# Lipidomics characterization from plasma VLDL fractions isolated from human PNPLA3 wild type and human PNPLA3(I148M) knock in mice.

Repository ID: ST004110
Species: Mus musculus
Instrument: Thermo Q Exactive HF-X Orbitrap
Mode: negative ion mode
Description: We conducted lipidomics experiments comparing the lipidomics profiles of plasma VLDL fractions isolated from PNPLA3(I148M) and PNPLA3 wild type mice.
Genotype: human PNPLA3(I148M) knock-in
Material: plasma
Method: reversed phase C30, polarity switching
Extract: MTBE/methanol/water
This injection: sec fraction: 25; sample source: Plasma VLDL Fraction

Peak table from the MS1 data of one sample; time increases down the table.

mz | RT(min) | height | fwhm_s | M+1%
403.1587 | 23.22 | 9.7e4 | 8 | -
213.0991 | 23.22 | 9.3e4 | 17 | -
456.8980 | 23.23 | 1.0e5 | 35 | -
250.1603 | 23.23 | 9.6e4 | 38 | -
243.0604 | 23.23 | 9.5e4 | 33 | -
323.0359 | 23.23 | 7.5e4 | 5 | -
471.9433 | 23.23 | 7.0e4 | 4 | -
249.0020 | 23.25 | 2.8e5 | 11 | -
457.3891 | 23.25 | 2.5e5 | 136 | -
864.8466 | 23.25 | 1.4e5 | 51 | -
607.6050 | 23.25 | 1.1e5 | 26 | -
494.9707 | 23.25 | 1.0e5 | 17 | -
744.5986 | 23.25 | 8.2e4 | 10 | -
460.8920 | 23.26 | 8.7e4 | 12 | -
342.0535 | 23.26 | 7.2e4 | 13 | -
552.8773 | 23.28 | 2.7e5 | 153 | -
705.7147 | 23.28 | 1.5e5 | 42 | -
315.0820 | 23.28 | 1.2e5 | 35 | -
426.9853 | 23.28 | 1.2e5 | 22 | -
262.9897 | 23.28 | 1.1e5 | 21 | -
399.1505 | 23.28 | 9.5e4 | 9 | -
315.1035 | 23.28 | 8.8e4 | 18 | -
588.8352 | 23.29 | 1.3e5 | 15 | -
208.0726 | 23.29 | 8.4e4 | 11 | -
572.8879 | 23.31 | 1.2e5 | 9 | -
400.1089 | 23.31 | 9.5e4 | 11 | -
756.9466 | 23.31 | 8.6e4 | 14 | -
262.1238 | 23.32 | 1.1e5 | 29 | -
793.7657 | 23.32 | 1.0e5 | 4 | -
439.8894 | 23.32 | 9.6e4 | 9 | -
341.1585 | 23.32 | 8.4e4 | 19 | -
265.1478 | 23.32 | 8.0e4 | 6 | -
506.8722 | 23.34 | 1.2e5 | 10 | -
239.1292 | 23.34 | 8.9e4 | 27 | -
248.7306 | 23.35 | 1.7e5 | 25 | -
352.8544 | 23.35 | 1.6e5 | 7 | -
919.9060 | 23.35 | 1.4e5 | 8 | -
292.0904 | 23.35 | 1.0e5 | 29 | -
317.9656 | 23.35 | 9.0e4 | 30 | -
348.8701 | 23.35 | 8.9e4 | 10 | -
